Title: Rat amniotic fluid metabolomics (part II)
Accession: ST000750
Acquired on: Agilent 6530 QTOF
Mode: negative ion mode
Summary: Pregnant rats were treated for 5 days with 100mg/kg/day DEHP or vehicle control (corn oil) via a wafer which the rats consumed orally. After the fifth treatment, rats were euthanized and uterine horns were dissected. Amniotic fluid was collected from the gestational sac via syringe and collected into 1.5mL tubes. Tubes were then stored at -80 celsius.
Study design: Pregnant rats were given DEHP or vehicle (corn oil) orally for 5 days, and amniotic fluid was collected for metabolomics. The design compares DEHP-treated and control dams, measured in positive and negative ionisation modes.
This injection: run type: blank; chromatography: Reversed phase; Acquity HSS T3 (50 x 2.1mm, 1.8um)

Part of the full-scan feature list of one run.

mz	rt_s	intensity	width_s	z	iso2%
259.026	653	3.6e3	20	-	-
355.111	655	3.7e3	3	1	-
355.113	656	4.0e3	5	1	-
552.246	656	2.2e3	5	1	-
485.167	660	6.7e3	4	1	-
203.128	663	2.3e3	5	-	-
393.155	664	1.4e3	8	-	-
194.046	665	3.0e3	6	-	-
183.065	665	2.2e3	6	-	-
130.957	665	1.7e3	25	-	-
248.963	665	1.4e3	5	-	-
317.114	665	4.5e3	5	1	-
171.102	665	4.4e3	8	1	-
389.092	666	1.7e3	19	-	-
273.124	666	1.6e3	5	-	-
224.062	667	1.6e3	28	-	-
198.113	668	1.6e3	6	-	-
625.319	672	2.2e3	5	1	-
207.931	673	1.6e3	67	-	-
235.925	675	1.4e3	61	-	-
317.113	680	1.7e3	4	-	-
232.916	680	1.9e3	197	-	-
383.153	683	3.4e3	14	-	-
484.125	683	2.0e3	5	-	-
265.070	688	1.9e3	5	-	-
197.081	689	2.2e3	6	-	-
134.866	691	2.3e3	327	-	-
600.390	692	3.2e3	6	1	43
224.062	693	1.6e3	5	-	-
453.157	694	1.8e3	22	1	-
331.129	694	3.0e3	7	1	-
213.082	694	1.8e3	6	-	-
199.097	696	1.7e3	9	-	-
803.395	698	2.2e3	4	1	-
217.061	703	1.5e3	5	-	-
345.155	704	4.1e3	6	1	-
227.088	704	4.4e3	6	1	-
405.177	706	6.5e3	5	1	-
243.123	707	2.2e3	6	-	-
382.068	707	2.4e3	5	1	-
190.928	707	1.6e3	139	-	-
209.080	709	2.1e3	4	-	-
245.139	709	1.6e3	6	-	-
227.038	710	4.0e3	27	-	-
140.986	711	4.6e3	609	-	-
255.110	711	2.6e3	3	1	-
526.265	712	9.3e3	5	2	-
544.254	712	1.7e3	5	2	-
255.113	713	1.7e3	3	-	-
359.124	713	1.8e3	4	-	-
439.161	714	2.8e3	6	1	-
367.107	714	1.5e3	18	-	-
347.152	716	3.7e3	5	1	-
235.925	716	1.4e3	65	-	-
962.465	720	1.9e3	5	2	-
657.275	721	1.5e3	3	1	-
707.762	724	3.1e3	5	2	-
130.951	724	1.6e3	4	-	-
158.090	724	1.6e3	10	-	-
225.073	725	2.4e3	12	-	-
617.738	725	1.7e3	4	2	-
130.956	727	1.8e3	2	-	-
255.114	730	3.9e3	9	1	-
199.097	730	3.1e3	5	-	-
331.130	730	5.5e3	6	1	-
398.063	731	2.0e3	5	-	-
387.184	731	1.6e3	12	-	-
299.103	731	1.6e3	6	-	-
413.164	732	2.2e3	15	-	-
356.117	733	1.8e3	14	-	-
421.060	734	3.8e3	20	-	-
517.205	735	1.9e3	5	1	-
171.101	735	1.9e3	3	-	-
171.103	736	1.9e3	5	-	-
584.259	737	2.9e3	6	-	-
214.144	737	1.9e3	5	-	-
349.202	738	2.0e3	4	-	-
130.954	738	1.8e3	12	-	-
583.257	738	7.1e3	7	-	-
223.062	740	1.8e3	14	-	-
428.089	741	2.3e3	5	1	-
130.951	741	1.9e3	4	-	-
418.063	741	1.4e3	5	1	42
360.102	742	7.9e3	5	1	-
418.059	742	1.6e3	5	1	36
352.086	748	6.4e3	33	-	-
353.089	749	1.5e3	24	-	-
239.092	750	3.0e3	6	1	-
221.946	753	2.4e3	168	-	-
130.952	753	1.9e3	8	-	-
245.081	754	2.0e3	8	-	-
231.053	759	2.4e3	23	-	-
962.449	764	3.9e3	4	1	17
178.975	765	2.4e3	109	-	-
265.851	766	1.5e3	73	-	-
230.955	767	1.8e3	23	-	-
173.118	769	3.2e3	6	1	-
283.118	769	2.3e3	4	-	-
235.925	769	1.5e3	87	-	-
310.930	770	2.3e3	268	-	-
